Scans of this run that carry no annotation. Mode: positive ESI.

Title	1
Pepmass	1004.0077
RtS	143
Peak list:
- 147.004 (430)
- 202.984 (473)
- 353.936 (398)
- 391.276 (452)
- 422.212 (365)
- 596.627 (398)
- 669.745 (441)
- 826.669 (484)
- 944.015 (1000)
- 945.048 (387)

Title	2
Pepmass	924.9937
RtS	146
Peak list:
- 453.954 (65)
- 473.958 (49)
- 545.968 (53)
- 675.980 (60)
- 677.973 (135)
- 678.962 (56)
- 789.994 (88)
- 790.977 (49)
- 922.011 (1000)
- 923.012 (368)

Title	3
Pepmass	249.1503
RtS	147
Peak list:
- 101.953 (483)
- 136.070 (1000)
- 186.932 (571)

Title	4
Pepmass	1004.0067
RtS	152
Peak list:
- 554.860 (243)
- 561.137 (198)
- 724.638 (297)
- 773.812 (108)
- 902.033 (396)
- 920.587 (216)
- 943.974 (1000)
- 944.999 (315)
- 945.991 (198)
- 991.001 (315)

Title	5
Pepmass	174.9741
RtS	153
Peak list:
- 106.993 (500)
- 113.939 (327)
- 128.948 (391)
- 138.952 (364)
- 156.960 (291)
- 158.089 (400)
- 174.972 (1000)

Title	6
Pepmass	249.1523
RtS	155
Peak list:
- 134.940 (265)
- 135.178 (292)
- 136.049 (265)
- 136.071 (1000)
- 154.085 (417)
- 159.916 (318)
- 160.922 (271)
- 166.088 (265)
- 177.068 (331)
- 234.942 (252)

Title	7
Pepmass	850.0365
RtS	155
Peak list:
- 197.084 (358)
- 245.951 (642)
- 301.204 (367)
- 345.942 (431)
- 354.258 (404)
- 395.263 (385)
- 465.435 (422)
- 592.705 (413)
- 675.987 (679)
- 808.005 (1000)

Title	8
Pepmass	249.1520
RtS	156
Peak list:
- 97.106 (103)
- 112.989 (77)
- 116.103 (250)
- 133.060 (282)
- 136.072 (1000)

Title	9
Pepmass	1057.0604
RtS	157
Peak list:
- 81.103 (163)
- 136.074 (627)
- 637.888 (218)
- 660.162 (151)
- 717.727 (151)
- 764.620 (182)
- 833.539 (179)
- 943.195 (175)
- 943.978 (1000)
- 944.998 (234)

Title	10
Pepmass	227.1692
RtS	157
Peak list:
- 100.955 (203)
- 114.090 (1000)
- 114.982 (203)
- 115.968 (165)
- 119.095 (161)
- 120.955 (192)
- 126.888 (149)
- 138.961 (203)
- 161.184 (146)
- 166.959 (161)

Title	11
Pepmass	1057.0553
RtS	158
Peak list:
- 136.072 (767)
- 137.074 (341)
- 158.953 (261)
- 219.098 (273)
- 239.966 (420)
- 676.493 (233)
- 863.564 (301)
- 943.985 (1000)
- 945.013 (534)
- 945.980 (261)

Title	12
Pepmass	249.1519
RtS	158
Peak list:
- 48.046 (94)
- 130.974 (74)
- 134.949 (151)
- 135.929 (105)
- 136.000 (57)
- 136.074 (1000)
- 138.038 (54)
- 143.900 (122)
- 168.051 (117)
- 188.044 (122)

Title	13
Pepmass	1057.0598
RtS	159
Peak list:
- 136.076 (476)
- 596.709 (172)
- 830.208 (176)
- 837.116 (188)
- 869.905 (188)
- 943.989 (1000)
- 944.121 (212)
- 944.995 (308)
- 946.007 (176)
- 1022.385 (232)

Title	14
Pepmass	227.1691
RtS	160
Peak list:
- 96.080 (78)
- 114.091 (1000)
- 115.096 (197)
- 116.930 (87)
- 120.952 (119)
- 134.947 (74)
- 138.963 (72)
- 146.895 (96)
- 158.076 (82)
- 167.919 (102)

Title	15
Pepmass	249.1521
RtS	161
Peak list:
- 79.973 (122)
- 83.105 (116)
- 105.074 (119)
- 115.087 (122)
- 128.979 (116)
- 136.073 (1000)
- 138.091 (132)
- 184.989 (116)
- 190.924 (116)
- 199.106 (147)

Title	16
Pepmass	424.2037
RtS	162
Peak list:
- 152.034 (268)
- 170.048 (234)
- 188.059 (151)
- 198.041 (1000)
- 199.044 (117)
- 216.055 (493)
- 218.051 (120)
- 284.089 (122)
- 318.695 (131)
- 379.829 (122)

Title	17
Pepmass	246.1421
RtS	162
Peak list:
- 112.077 (229)
- 115.932 (224)
- 129.029 (271)
- 136.047 (224)
- 136.073 (1000)
- 146.057 (319)
- 151.069 (295)
- 154.085 (252)
- 156.026 (209)
- 173.141 (219)

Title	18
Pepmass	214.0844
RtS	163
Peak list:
- 114.092 (388)
- 132.913 (287)
- 134.942 (287)
- 136.074 (1000)
- 136.091 (496)
- 138.161 (256)
- 156.967 (388)
- 170.048 (349)
- 193.003 (256)
- 195.904 (264)

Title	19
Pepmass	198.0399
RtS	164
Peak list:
- 106.994 (546)
- 115.934 (352)
- 138.953 (1000)
- 139.952 (315)
- 156.973 (315)
- 158.948 (398)
- 174.976 (444)

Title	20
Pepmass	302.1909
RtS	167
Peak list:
- 96.081 (377)
- 102.092 (1000)
- 108.092 (338)
- 121.099 (331)
- 123.118 (608)
- 183.916 (362)
- 188.006 (292)
- 197.003 (269)
- 206.922 (277)
- 228.005 (300)

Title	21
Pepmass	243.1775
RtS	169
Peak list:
- 69.073 (213)
- 99.050 (244)
- 101.022 (362)
- 102.093 (917)
- 123.115 (319)
- 145.047 (784)
- 146.047 (339)
- 162.077 (213)
- 166.116 (205)
- 202.109 (1000)

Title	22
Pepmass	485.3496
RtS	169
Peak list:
- 102.091 (385)
- 102.116 (426)
- 145.046 (467)
- 184.172 (1000)
- 302.192 (353)
- 304.203 (377)
- 316.861 (459)
- 324.226 (336)
- 385.266 (336)
- 485.356 (853)

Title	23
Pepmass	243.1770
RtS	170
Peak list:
- 77.969 (226)
- 99.041 (240)
- 102.091 (1000)
- 139.082 (284)
- 139.890 (255)
- 145.046 (596)
- 184.159 (212)
- 185.187 (250)
- 203.109 (269)
- 207.200 (226)

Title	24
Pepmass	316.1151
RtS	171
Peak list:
- 102.087 (524)
- 107.054 (419)
- 115.037 (1000)
- 116.110 (460)
- 143.022 (403)
- 156.026 (444)
- 176.089 (387)
- 260.056 (403)
- 260.073 (484)
- 285.046 (419)

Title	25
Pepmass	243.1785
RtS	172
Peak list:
- 95.086 (122)
- 102.091 (1000)
- 103.096 (180)
- 107.083 (81)
- 121.103 (87)
- 123.116 (635)
- 124.122 (122)
- 128.110 (109)
- 158.081 (79)
- 184.166 (93)

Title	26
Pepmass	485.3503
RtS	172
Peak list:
- 101.991 (354)
- 102.091 (723)
- 103.090 (431)
- 128.109 (362)
- 184.170 (400)
- 302.197 (885)
- 303.209 (431)
- 383.418 (492)
- 388.035 (331)
- 485.357 (1000)

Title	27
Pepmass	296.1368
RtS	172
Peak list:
- 71.095 (406)
- 76.925 (421)
- 142.065 (338)
- 150.138 (368)
- 156.082 (594)
- 157.089 (1000)
- 158.084 (722)
- 159.064 (338)
- 192.094 (384)
- 261.918 (353)

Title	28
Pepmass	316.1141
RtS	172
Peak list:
- 102.086 (489)
- 123.083 (575)
- 128.007 (521)
- 156.016 (585)
- 159.066 (1000)
- 197.084 (500)
- 199.877 (638)
- 233.054 (553)
- 296.106 (553)
- 316.116 (638)

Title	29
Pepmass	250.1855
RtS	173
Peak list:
- 77.061 (347)
- 101.023 (369)
- 106.895 (333)
- 116.109 (964)
- 123.122 (950)
- 136.074 (376)
- 145.049 (560)
- 161.056 (369)
- 198.933 (397)
- 202.106 (1000)

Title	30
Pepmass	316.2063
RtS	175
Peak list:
- 99.046 (783)
- 102.090 (457)
- 115.041 (329)
- 116.107 (326)
- 123.076 (310)
- 159.064 (860)
- 172.111 (205)
- 176.090 (318)
- 216.123 (1000)
- 260.056 (267)

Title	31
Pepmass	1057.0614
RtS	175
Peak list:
- 136.070 (455)
- 270.979 (311)
- 400.404 (371)
- 751.905 (275)
- 801.229 (299)
- 934.431 (371)
- 943.988 (1000)
- 944.118 (293)
- 944.997 (473)
- 946.010 (275)

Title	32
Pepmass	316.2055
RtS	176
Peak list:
- 102.091 (353)
- 105.070 (229)
- 116.107 (1000)
- 123.118 (500)
- 124.117 (209)
- 158.094 (353)
- 159.062 (373)
- 165.069 (217)
- 216.122 (504)
- 260.143 (217)

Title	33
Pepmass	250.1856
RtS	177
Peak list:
- 73.074 (405)
- 102.090 (869)
- 116.107 (843)
- 117.109 (542)
- 123.115 (1000)
- 128.124 (288)
- 142.060 (314)
- 156.075 (281)
- 157.089 (327)
- 190.921 (320)

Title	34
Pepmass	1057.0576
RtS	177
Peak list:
- 136.070 (642)
- 190.042 (351)
- 223.852 (351)
- 258.861 (261)
- 414.271 (284)
- 490.863 (299)
- 779.024 (269)
- 943.988 (1000)
- 944.969 (276)
- 945.984 (261)

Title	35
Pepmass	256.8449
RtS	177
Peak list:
- 50.036 (217)
- 102.090 (1000)
- 121.099 (234)
- 123.115 (277)
- 127.038 (221)
- 135.118 (213)
- 144.057 (217)
- 165.092 (221)
- 202.108 (430)
- 202.199 (221)

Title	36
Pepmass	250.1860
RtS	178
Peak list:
- 102.091 (698)
- 103.096 (527)
- 115.956 (253)
- 116.106 (1000)
- 117.111 (275)
- 136.073 (264)
- 145.050 (445)
- 147.028 (247)
- 157.081 (253)
- 234.945 (236)

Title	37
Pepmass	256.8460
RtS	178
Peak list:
- 82.015 (178)
- 102.091 (1000)
- 123.115 (220)
- 143.087 (191)
- 145.052 (248)
- 178.985 (213)
- 201.074 (166)
- 202.106 (471)
- 217.945 (162)
- 228.125 (296)

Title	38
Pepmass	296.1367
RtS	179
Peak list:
- 97.089 (214)
- 115.966 (198)
- 124.050 (231)
- 128.106 (219)
- 129.067 (214)
- 155.033 (206)
- 156.082 (336)
- 157.086 (1000)
- 180.057 (219)
- 203.103 (202)

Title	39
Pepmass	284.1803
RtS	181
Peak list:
- 123.115 (461)
- 143.095 (522)
- 145.050 (1000)
- 169.018 (443)
- 171.096 (896)
- 183.107 (513)
- 184.092 (469)
- 192.045 (452)
- 203.117 (452)
- 212.978 (469)

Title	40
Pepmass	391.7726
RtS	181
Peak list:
- 102.087 (655)
- 116.105 (1000)
- 123.118 (350)
- 145.048 (260)
- 202.106 (620)
- 209.121 (245)
- 216.124 (255)
- 217.795 (225)
- 245.006 (230)
- 261.883 (270)

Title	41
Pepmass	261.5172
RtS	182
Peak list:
- 49.001 (201)
- 99.044 (179)
- 102.091 (566)
- 116.107 (1000)
- 123.116 (692)
- 125.013 (194)
- 145.049 (681)
- 145.134 (208)
- 202.107 (581)
- 203.112 (201)

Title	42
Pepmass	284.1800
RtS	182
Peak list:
- 65.915 (271)
- 102.090 (294)
- 107.107 (318)
- 143.089 (612)
- 145.047 (459)
- 167.067 (247)
- 183.107 (253)
- 202.108 (1000)
- 227.137 (247)
- 240.163 (288)

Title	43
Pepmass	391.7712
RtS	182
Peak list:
- 102.091 (640)
- 116.109 (1000)
- 123.116 (489)
- 140.140 (317)
- 142.128 (367)
- 145.047 (619)
- 202.110 (374)
- 234.180 (388)
- 252.910 (302)
- 289.076 (381)

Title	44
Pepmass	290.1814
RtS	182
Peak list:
- 95.083 (439)
- 99.041 (444)
- 102.094 (561)
- 123.114 (492)
- 124.041 (354)
- 124.851 (344)
- 127.043 (487)
- 145.050 (1000)
- 160.059 (302)
- 202.106 (513)

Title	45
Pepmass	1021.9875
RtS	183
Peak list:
- 259.085 (479)
- 499.775 (562)
- 526.496 (531)
- 590.803 (375)
- 794.837 (479)
- 835.586 (406)
- 943.956 (385)
- 943.995 (1000)
- 944.961 (365)
- 944.995 (406)

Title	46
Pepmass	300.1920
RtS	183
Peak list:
- 102.091 (382)
- 115.041 (266)
- 116.107 (423)
- 123.118 (406)
- 143.094 (779)
- 145.049 (1000)
- 159.068 (278)
- 202.107 (888)
- 216.121 (249)
- 227.141 (283)

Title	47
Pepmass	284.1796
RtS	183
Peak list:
- 99.045 (180)
- 102.091 (452)
- 123.117 (190)
- 124.118 (190)
- 126.057 (173)
- 143.094 (216)
- 145.049 (1000)
- 202.107 (625)
- 203.112 (438)
- 228.118 (240)

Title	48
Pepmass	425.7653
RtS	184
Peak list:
- 123.114 (656)
- 143.094 (273)
- 145.051 (539)
- 166.159 (316)
- 184.130 (414)
- 197.135 (281)
- 202.108 (1000)
- 284.184 (301)
- 295.196 (254)
- 324.206 (316)

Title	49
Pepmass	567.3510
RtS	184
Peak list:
- 80.917 (407)
- 96.132 (425)
- 202.108 (1000)
- 203.110 (584)
- 228.119 (540)
- 253.046 (460)
- 292.872 (425)
- 435.031 (425)
- 486.289 (522)
- 486.353 (425)

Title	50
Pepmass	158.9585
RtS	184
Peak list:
- 103.049 (203)
- 113.960 (312)
- 115.050 (239)
- 116.059 (456)
- 117.072 (384)
- 140.039 (319)
- 142.063 (268)
- 143.071 (1000)
- 144.074 (312)
- 157.094 (362)

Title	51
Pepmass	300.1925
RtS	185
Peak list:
- 99.046 (574)
- 103.094 (342)
- 143.094 (323)
- 145.047 (1000)
- 155.899 (368)
- 156.098 (374)
- 202.106 (413)
- 216.127 (348)
- 228.118 (368)
- 246.175 (316)

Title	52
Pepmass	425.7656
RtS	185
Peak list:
- 123.117 (386)
- 143.093 (206)
- 145.049 (172)
- 184.132 (380)
- 202.108 (1000)
- 245.150 (178)
- 256.152 (142)
- 285.184 (279)
- 341.242 (142)
- 384.725 (174)

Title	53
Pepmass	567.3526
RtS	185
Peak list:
- 131.919 (262)
- 189.047 (267)
- 202.107 (476)
- 284.186 (289)
- 297.921 (305)
- 463.149 (315)
- 464.924 (267)
- 485.288 (358)
- 486.284 (524)
- 567.360 (1000)

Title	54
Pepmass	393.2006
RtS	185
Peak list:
- 95.079 (765)
- 128.115 (844)
- 145.050 (687)
- 146.049 (640)
- 149.021 (578)
- 246.157 (656)
- 248.153 (1000)
- 271.100 (516)
- 304.230 (563)
- 335.165 (656)

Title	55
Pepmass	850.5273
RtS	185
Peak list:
- 60.018 (433)
- 202.111 (1000)
- 203.132 (442)
- 284.184 (558)
- 285.180 (525)
- 451.820 (458)
- 738.884 (475)
- 768.538 (442)
- 770.432 (425)
- 808.003 (442)

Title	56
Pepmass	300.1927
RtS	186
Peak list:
- 99.043 (269)
- 102.091 (1000)
- 115.039 (125)
- 123.117 (694)
- 124.122 (140)
- 128.109 (122)
- 145.049 (783)
- 159.064 (275)
- 202.106 (624)
- 216.121 (306)

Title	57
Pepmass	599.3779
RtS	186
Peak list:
- 55.060 (357)
- 102.091 (888)
- 159.004 (357)
- 159.064 (364)
- 216.124 (748)
- 217.123 (413)
- 228.910 (343)
- 298.199 (587)
- 387.306 (371)
- 599.386 (1000)

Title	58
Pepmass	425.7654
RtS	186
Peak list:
- 143.090 (382)
- 143.950 (382)
- 144.065 (340)
- 145.046 (1000)
- 176.986 (396)
- 202.105 (875)
- 229.133 (535)
- 284.179 (375)
- 285.179 (528)
- 297.694 (347)

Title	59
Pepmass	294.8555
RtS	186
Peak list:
- 77.075 (215)
- 102.090 (437)
- 123.117 (444)
- 143.090 (398)
- 145.050 (981)
- 156.104 (383)
- 202.106 (1000)
- 216.127 (360)
- 228.109 (218)
- 245.152 (402)

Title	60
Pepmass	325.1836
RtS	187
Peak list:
- 123.119 (490)
- 136.917 (459)
- 141.023 (602)
- 144.069 (582)
- 145.049 (1000)
- 195.063 (439)
- 199.970 (633)
- 202.107 (500)
- 234.074 (531)
- 259.909 (469)

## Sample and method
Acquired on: maXis
Study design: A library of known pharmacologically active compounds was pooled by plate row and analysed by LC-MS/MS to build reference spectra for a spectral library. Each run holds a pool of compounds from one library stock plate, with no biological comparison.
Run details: dose: 10 µM; extract: methanol; run type: standard
Study: NIH Pharmacologically Active Library
